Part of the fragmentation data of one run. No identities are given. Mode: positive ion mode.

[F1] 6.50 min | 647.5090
TALL (> 40 %): m/z 629.292	603.242
MEDIUM (10–40 %): m/z 604.239	630.321	601.287	619.336	585.283	602.300	557.288	558.304

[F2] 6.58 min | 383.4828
TALL (> 40 %): m/z 365.219
MEDIUM (10–40 %): m/z 347.197	366.181	211.134	239.146	241.080	269.088	221.134	355.138	223.076

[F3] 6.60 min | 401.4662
TALL (> 40 %): m/z 383.212	365.220
MEDIUM (10–40 %): m/z 384.195	371.274	347.201	241.132	353.239	335.257	366.248	287.106

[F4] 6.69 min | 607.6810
TALL (> 40 %): m/z 589.294
MEDIUM (10–40 %): m/z 590.271	476.241
SHORT (≤ 10 %): m/z 477.234	393.207	591.354	571.302

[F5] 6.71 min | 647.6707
TALL (> 40 %): m/z 603.281	629.264
MEDIUM (10–40 %): m/z 557.316	630.293	604.281	601.322	619.335	585.346	611.336	575.277

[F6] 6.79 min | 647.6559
TALL (> 40 %): m/z 603.292	629.311
MEDIUM (10–40 %): m/z 604.315	557.293	630.282	619.353	601.350	585.330
SHORT (≤ 10 %): m/z 558.300	605.303

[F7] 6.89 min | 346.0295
TALL (> 40 %): m/z 310.285	328.284	272.228
MEDIUM (10–40 %): m/z 326.280	292.242	311.259	308.260	254.230	329.267
SHORT (≤ 10 %): m/z 327.327

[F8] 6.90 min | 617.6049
TALL (> 40 %): m/z 589.291	599.246
MEDIUM (10–40 %): m/z 571.305	600.267	476.248	590.270	500.278	572.324	486.296
SHORT (≤ 10 %): m/z 477.300

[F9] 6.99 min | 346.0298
TALL (> 40 %): m/z 310.280	328.282
MEDIUM (10–40 %): m/z 326.275	272.224	292.296	254.209	327.226	308.294
SHORT (≤ 10 %): m/z 311.306	284.314

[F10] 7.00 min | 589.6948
TALL (> 40 %): m/z 322.142	393.188
MEDIUM (10–40 %): m/z 323.134	381.203	181.161	209.085	268.139
SHORT (≤ 10 %): m/z 394.178	293.981	476.225

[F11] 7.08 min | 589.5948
TALL (> 40 %): m/z 322.157	393.189
MEDIUM (10–40 %): m/z 381.186	209.091	323.160
SHORT (≤ 10 %): m/z 268.040	394.161	181.137	476.257	294.168

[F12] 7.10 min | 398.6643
TALL (> 40 %): m/z 380.255
MEDIUM (10–40 %): m/z 350.236	327.271	396.276	311.085	323.148	378.226	376.180	211.102
SHORT (≤ 10 %): m/z 322.366

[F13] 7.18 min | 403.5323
TALL (> 40 %): m/z 385.256	367.224
MEDIUM (10–40 %): m/z 386.261	355.245	349.272	373.264	337.143	368.205	241.160	339.224

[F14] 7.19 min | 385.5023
TALL (> 40 %): m/z 367.241
MEDIUM (10–40 %): m/z 368.193	349.197	241.131	259.123	271.104	253.106
SHORT (≤ 10 %): m/z 350.299	355.332	255.160

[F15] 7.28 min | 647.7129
TALL (> 40 %): m/z 603.295	629.311
MEDIUM (10–40 %): m/z 604.261	630.286	557.337	601.382	585.298	619.330	611.280	558.383

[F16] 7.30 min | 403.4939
TALL (> 40 %): m/z 385.211	367.239
MEDIUM (10–40 %): m/z 386.229	349.242	368.243	355.200	241.144
SHORT (≤ 10 %): m/z 327.247	373.274	331.211

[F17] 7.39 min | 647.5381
TALL (> 40 %): m/z 603.294	629.298
MEDIUM (10–40 %): m/z 604.283	557.354	630.308	601.335	619.350	585.321	631.319
SHORT (≤ 10 %): m/z 558.365

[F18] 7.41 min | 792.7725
TALL (> 40 %): m/z 774.459	775.458
MEDIUM (10–40 %): m/z 437.322	762.524	647.328	756.435
SHORT (≤ 10 %): m/z 776.419	744.419	757.427	463.275

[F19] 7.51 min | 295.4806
TALL (> 40 %): m/z 263.157	277.156	155.016	207.111	189.067	203.106	161.120	193.009	245.117
MEDIUM (10–40 %): m/z 153.093

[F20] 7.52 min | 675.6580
TALL (> 40 %): m/z 631.349	657.350
MEDIUM (10–40 %): m/z 658.385	632.348	585.336	647.368	613.282	629.418	639.340
SHORT (≤ 10 %): m/z 630.388

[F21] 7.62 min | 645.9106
TALL (> 40 %): m/z 617.378	627.323	599.340
MEDIUM (10–40 %): m/z 504.313	618.329	628.321	603.308	600.321	629.321	368.187

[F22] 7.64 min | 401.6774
TALL (> 40 %): m/z 383.191
MEDIUM (10–40 %): m/z 382.310	365.211	384.186	385.212	371.184	353.215	339.213	219.162	295.209

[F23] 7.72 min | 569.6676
TALL (> 40 %): m/z 509.271
MEDIUM (10–40 %): m/z 510.288	353.162
SHORT (≤ 10 %): m/z 511.263	354.177

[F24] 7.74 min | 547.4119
TALL (> 40 %): m/z 385.255
MEDIUM (10–40 %): m/z 529.279	367.315	369.207	386.149	368.237	259.138	241.075
SHORT (≤ 10 %): m/z 253.059	349.155

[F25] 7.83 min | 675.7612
TALL (> 40 %): m/z 631.334	657.369
MEDIUM (10–40 %): m/z 632.337	585.364	658.307	613.334	629.372	647.396
SHORT (≤ 10 %): m/z 633.318	639.337

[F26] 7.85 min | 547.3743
TALL (> 40 %): m/z 385.257	529.170
MEDIUM (10–40 %): m/z 367.286	368.220	530.193	528.278	511.288	386.258	369.288	331.218

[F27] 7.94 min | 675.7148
TALL (> 40 %): m/z 631.313	657.346
MEDIUM (10–40 %): m/z 632.328	658.341	585.331	629.327	613.299	647.429
SHORT (≤ 10 %): m/z 633.306	586.350

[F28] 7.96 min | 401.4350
TALL (> 40 %): m/z 383.207
MEDIUM (10–40 %): m/z 339.204	365.205	384.193	340.218	223.148
SHORT (≤ 10 %): m/z 371.238	243.193	241.115	267.183

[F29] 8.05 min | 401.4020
TALL (> 40 %): m/z 339.211
MEDIUM (10–40 %): m/z 383.194	340.221	382.272	369.096
SHORT (≤ 10 %): m/z 367.195	384.236	368.053	365.220	241.161

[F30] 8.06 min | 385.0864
TALL (> 40 %): m/z 367.227	368.260
MEDIUM (10–40 %): m/z 314.240	350.298	349.255	223.112	271.181	253.037	365.203	296.211

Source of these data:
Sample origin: Fungi
Mass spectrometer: amaZon X
Preparation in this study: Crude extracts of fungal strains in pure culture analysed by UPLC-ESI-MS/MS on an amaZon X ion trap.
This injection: method: UPLC-ESI-MS/MS, amaZon X; material: crude extract of pure fungal culture; setting: root endosphere isolate
Study: Metabolomics-based chemotaxonomy of root endophytic fungi - UPLC-ESI-MS/MS dataset
MassIVE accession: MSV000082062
